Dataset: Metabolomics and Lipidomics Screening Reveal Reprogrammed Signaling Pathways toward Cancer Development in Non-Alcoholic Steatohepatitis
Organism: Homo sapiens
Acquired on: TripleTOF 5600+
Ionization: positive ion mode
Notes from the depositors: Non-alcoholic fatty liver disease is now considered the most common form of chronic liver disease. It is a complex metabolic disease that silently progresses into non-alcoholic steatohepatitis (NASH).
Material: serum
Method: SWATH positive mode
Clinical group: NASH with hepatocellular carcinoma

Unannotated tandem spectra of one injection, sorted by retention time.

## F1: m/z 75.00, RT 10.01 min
51.0201,98
55.0541,84
56.0484,256
59.0497,999
65.0384,121
69.0442,281
70.0433,62
70.0657,42

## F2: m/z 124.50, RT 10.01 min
55.0536,63
56.0490,57
58.0639,607
59.0486,201
59.0716,177
60.0511,42
65.0384,115
70.0632,117
72.0794,75
73.0642,91
77.0363,73
79.0538,50
91.0518,86
107.0655,76
109.0098,46
109.0757,76
114.0635,84
116.0698,82
118.0845,999
119.0873,78
120.0776,48
121.0295,91

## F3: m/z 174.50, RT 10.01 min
91.0547,47
103.0537,66
128.0569,42
130.0659,999
131.0699,165
135.0466,82
149.0247,97
162.1120,141
163.0398,59

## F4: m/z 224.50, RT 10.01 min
73.0648,267
77.0377,159
91.0543,117
93.0693,127
121.0650,192
129.0692,167
133.0982,110
149.0255,488
158.0316,117
159.0661,239
161.0977,115
163.1164,116
165.0557,305
167.0721,210
171.1001,125
177.0534,160
203.1206,123
205.1595,615
207.1671,271
211.1555,114
213.1037,164
217.1077,203
218.2133,999
219.1759,131
219.2180,193
220.1844,247
221.1116,131
222.1179,139

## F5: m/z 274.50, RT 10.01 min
85.0284,227
121.0283,49
149.0231,999
150.0266,101
169.0808,42
185.1099,46
197.0741,117
198.0789,83
199.1236,69
204.0353,58
205.0882,79
210.0882,90
211.0869,94
212.0928,126
213.1030,108
225.0662,83
225.0981,53
226.0738,219
227.0845,80
227.1233,266
229.0953,118
239.0826,42
240.0910,156
241.0981,589
245.0719,213
255.1130,675
263.0841,87
269.1195,44

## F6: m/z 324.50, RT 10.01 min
174.0902,96
191.0798,194
192.0831,51
197.0746,56
198.0796,110
210.0894,63
211.0866,53
212.0945,114
213.1012,137
215.1178,53
216.1020,136
225.0671,66
226.0731,254
227.1154,155
228.1025,62
229.0962,149
231.1114,57
240.0893,170
241.0964,999
242.1009,265
255.1117,614
256.1156,149
283.1061,614
284.1095,241
301.1162,494
302.1202,245
303.1232,59
315.1323,130

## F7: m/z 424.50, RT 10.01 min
133.0891,170
149.0308,152
255.1107,117
295.1045,148
297.1100,126
299.1400,245
301.1222,186
305.1522,161
318.0737,131
323.1075,119
345.0842,122
355.1304,135
361.0561,272
371.1044,123
377.0312,143
377.1095,249
384.0846,203
393.0848,702
394.0912,157
403.2019,132
406.0667,213
409.0593,999
410.0629,202
411.0612,160
413.2548,222
416.2861,200
417.1872,142
419.1793,138

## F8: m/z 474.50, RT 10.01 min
133.0850,242
140.0681,429
147.0657,246
207.0333,243
221.0855,353
295.1035,251
341.0186,999
341.2085,366
342.0181,299
355.1330,275
371.1044,277
393.0817,493
409.0588,327
422.0337,248
429.0913,596
430.0981,250
445.1234,942
446.1243,250
447.1233,304
453.2064,333
454.2055,256
461.1678,308
463.1785,408
464.2478,353
465.1698,332
466.2033,232
470.2633,451
471.2635,644

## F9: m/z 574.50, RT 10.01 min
89.0570,506
133.0839,794
177.1093,504
347.2214,679
355.1252,474
365.2328,561
371.0939,508
393.0791,919
396.0424,856
409.0572,410
543.2708,415
545.6560,435
551.3301,516
551.6719,651
555.0569,731
557.2098,546
558.2856,401
559.2146,451
559.3110,860
560.3184,999
561.3442,411
562.3121,412
565.2668,453
566.0159,785
566.3323,739
567.2663,886
569.2880,720
571.6925,555

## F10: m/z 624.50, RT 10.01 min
89.0579,139
133.0857,174
221.0848,243
255.1096,208
299.1423,196
301.1195,999
302.1202,170
344.1725,156
355.0698,397
355.1257,269
356.0712,149
371.0964,210
400.9839,137
468.2557,335
469.2518,141
593.3408,386
601.2220,223
604.3561,138
607.2904,173
610.1785,521
611.1822,308
611.3300,666
612.1787,352
612.3320,261
613.3325,157
614.1839,148
617.4803,149
619.3978,179

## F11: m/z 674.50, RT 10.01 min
301.1223,53
323.1008,209
324.1018,55
333.1474,145
355.1280,999
356.1333,236
357.1302,54
480.2283,51
498.2317,42
647.3885,45
657.3446,61
663.4207,47
664.4166,69
669.3436,56

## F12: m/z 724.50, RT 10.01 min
371.1014,999
372.1055,263
373.0991,162
377.1097,178
393.0831,277
394.0836,53
395.0876,42
409.0545,133
701.3665,144
702.3828,41
703.2382,117
704.2426,51
705.2424,45
707.4448,55
708.4500,42
709.2510,117
710.2542,52
712.2244,82

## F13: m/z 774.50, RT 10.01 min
133.0852,188
355.1308,179
393.0767,580
409.0564,495
725.2154,182
747.1850,186
751.4633,695
752.4513,341
753.2921,180
754.4381,224
757.3487,275
758.2326,362
759.2285,319
759.3799,331
760.3850,349
761.3656,338
761.4630,181
762.3853,175
763.1661,514
764.1840,351
764.4324,188
765.2330,244
766.3330,201
768.2531,207
768.4891,999
769.3423,277
769.4802,182
771.4210,339

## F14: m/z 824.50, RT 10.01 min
371.0988,546
409.0575,477
801.3862,545
802.3788,436
803.4078,645
804.4719,999
805.1818,753
805.4156,633
810.2923,428
810.5024,427
813.7102,402
815.4609,624
816.3024,429
817.4304,440
818.4799,638
819.2977,638
821.1354,405
821.5095,416

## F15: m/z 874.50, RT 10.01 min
409.0621,421
850.4646,763
851.0232,436
854.0624,550
857.9496,536
859.4462,753
859.7335,493
859.8761,566
860.3511,509
860.5178,396
860.7418,553
861.4207,496
861.4902,468
862.4742,709
863.3260,426
863.4718,439
864.4897,366
866.4719,398
867.0493,367
867.5170,414
867.7847,367
869.4518,541
869.9467,999
870.4716,683
870.9527,398
871.0284,442
871.4904,527
872.2833,370

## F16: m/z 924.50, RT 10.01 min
371.1049,555
393.0825,582
409.0595,551
737.1699,476
890.7596,461
895.9724,529
902.3192,746
902.5516,508
904.3561,663
904.5643,665
904.7523,575
905.4122,861
907.3478,578
908.9592,617
909.3139,666
909.5463,622
911.5748,467
912.5421,443
913.0654,532
913.3869,776
913.4788,999
914.3182,532
915.4062,554
915.5582,666
916.2504,468
920.4550,490
922.1633,624
924.4919,513

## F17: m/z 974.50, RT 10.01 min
371.1017,810
940.5811,530
950.5919,667
951.3925,622
952.3842,625
953.5781,551
954.4767,717
955.3282,600
955.5621,602
956.0867,532
957.5833,508
958.3038,601
958.8559,627
960.8593,511
963.1752,649
963.5645,533
964.1019,650
964.3400,999
965.3339,555
965.5704,927
965.9512,601
966.5212,721
967.1328,559
968.3546,537
969.1814,695
971.3662,888
972.3577,584
972.8410,603

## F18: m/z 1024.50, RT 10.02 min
371.1012,766
409.0535,821
703.2419,856
710.2437,906
1008.8510,973
1009.5259,844
1010.5566,840
1011.2969,999
1016.2264,788
1016.8735,740
1021.8238,842
1022.5602,870

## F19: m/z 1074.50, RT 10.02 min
725.2209,624
731.2217,433
747.1971,631
763.1816,487
1050.8142,330
1051.3296,602
1051.5740,603
1052.0734,416
1052.9404,343
1054.5693,521
1054.8317,999
1055.0865,864
1055.3298,604
1055.5776,469
1056.0638,364
1057.1105,445
1058.3450,457
1059.5892,395
1060.3362,605
1061.8326,584
1064.3142,335
1064.8335,438
1065.0596,345
1065.3318,440
1065.5708,449
1067.0624,387
1069.3152,417
1069.5697,416

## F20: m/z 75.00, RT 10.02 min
53.0029,71
56.0487,73
58.0682,75
59.0505,999
60.0485,64
60.0823,50
61.0396,214
69.0453,201
70.0653,180
72.0500,55
72.0811,354

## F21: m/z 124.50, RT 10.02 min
58.0640,547
59.0480,118
59.0713,282
61.0347,50
65.0382,84
69.0683,87
70.0632,180
72.0786,104
73.0632,106
77.0377,91
79.0524,75
81.0676,53
84.0432,54
84.9594,64
91.0520,59
93.0555,69
95.0626,43
103.0545,70
106.0626,56
107.0752,41
114.0641,79
114.0909,79
118.0846,999
119.0884,100
120.0877,44
121.0268,130
122.0956,79

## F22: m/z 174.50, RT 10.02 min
77.0392,44
103.0543,94
130.0654,999
131.0695,173
149.0235,55
162.1133,57

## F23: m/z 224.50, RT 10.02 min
73.0652,391
91.0553,248
93.0715,276
111.1203,186
119.0488,192
121.0657,293
129.0692,200
130.0733,172
131.0855,196
141.0037,183
145.0987,310
149.0235,999
159.0666,396
163.1115,174
165.0551,332
167.0696,316
177.0586,251
183.1016,190
188.0696,230
205.1557,564
207.1620,241
208.1426,172
211.1059,186
214.0945,175
217.1089,247
218.2097,956
219.2137,203
220.1812,280

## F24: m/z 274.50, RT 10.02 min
85.0273,129
149.0222,999
150.0253,140
197.0717,73
198.0778,79
205.0842,75
210.0926,47
211.0879,58
212.0965,97
213.1024,121
225.0639,83
226.0730,229
227.0802,49
227.1183,190
229.0956,116
239.0890,54
240.0869,146
241.0967,532
245.0719,172
255.1119,455
263.0818,50
271.1509,49

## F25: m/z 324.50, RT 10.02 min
174.0894,88
191.0809,170
197.0729,74
198.0795,141
210.0909,63
211.0875,74
212.0934,166
213.1015,218
214.1034,67
216.1023,103
225.0657,124
226.0737,396
227.1149,257
228.1085,68
229.0979,196
231.1123,60
240.0896,258
241.0970,999
242.0988,589
255.1126,731
256.1148,170
257.1254,56
283.1071,833
284.1108,268
301.1174,573
302.1217,282
303.1247,60
315.1340,91

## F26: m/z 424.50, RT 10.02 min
112.8935,286
133.0834,179
149.0224,146
177.1125,151
207.0321,193
227.0439,139
283.1086,140
295.0977,179
299.1370,526
300.1431,285
301.1147,456
305.1497,182
323.0967,140
327.1408,156
333.1504,289
345.0808,194
355.1230,225
361.0530,284
371.1047,229
377.0251,162
377.1117,429
384.0776,246
393.0783,988
395.2195,160
409.0527,999
415.2275,273
417.1945,170
418.2013,146

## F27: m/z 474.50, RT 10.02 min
140.0688,557
147.0652,342
221.0874,278
281.0454,370
295.1052,246
341.0189,999
341.2141,454
342.0207,310
343.0196,334
355.1363,228
369.1230,292
393.0852,456
409.0556,390
429.0955,817
430.0906,349
445.1214,807
446.1239,401
447.1219,408
451.0490,316
453.1561,271
453.2132,390
455.1918,350
462.1546,301
466.0248,234
467.2104,236
470.2666,337
471.2683,688
472.2718,351

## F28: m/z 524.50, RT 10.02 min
89.0580,299
133.0834,410
147.0654,211
271.2027,184
281.0510,999
282.0532,340
283.0528,212
295.1017,202
299.0639,198
331.2279,408
333.1502,205
341.2172,196
355.1254,803
371.1020,481
372.1028,205
393.0856,548
409.0585,374
415.0420,239
467.0098,194
501.2435,269
503.1064,409
504.1119,201
507.2268,290
509.2642,271
516.3104,216
519.1396,396
520.1453,300
522.1500,242

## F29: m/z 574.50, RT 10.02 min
89.0590,696
133.0860,999
177.1130,618
324.0634,372
327.2025,333
347.2250,726
355.1285,340
393.0896,917
396.0421,902
409.0572,470
415.2647,351
551.3378,299
551.6812,324
553.2557,423
555.0496,637
557.0212,336
557.2349,380
557.3407,300
558.2987,397
559.2331,399
560.3395,372
561.2377,390
564.3577,320
565.2581,562
566.3367,366
567.2979,842
569.3023,616
572.0330,304

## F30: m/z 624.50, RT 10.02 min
133.0872,150
255.1152,144
299.1371,141
301.1206,999
302.1211,233
355.0731,418
355.1312,156
356.0750,139
371.1025,219
409.0558,120
468.2503,302
469.2545,113
593.3359,479
594.3389,168
601.2429,121
603.3591,148
604.3596,121
609.3111,214
610.1846,623
611.1901,363
611.3406,896
612.1827,272
612.3449,180
613.1894,142
613.3321,321
614.3306,132
619.3798,115
620.3876,238
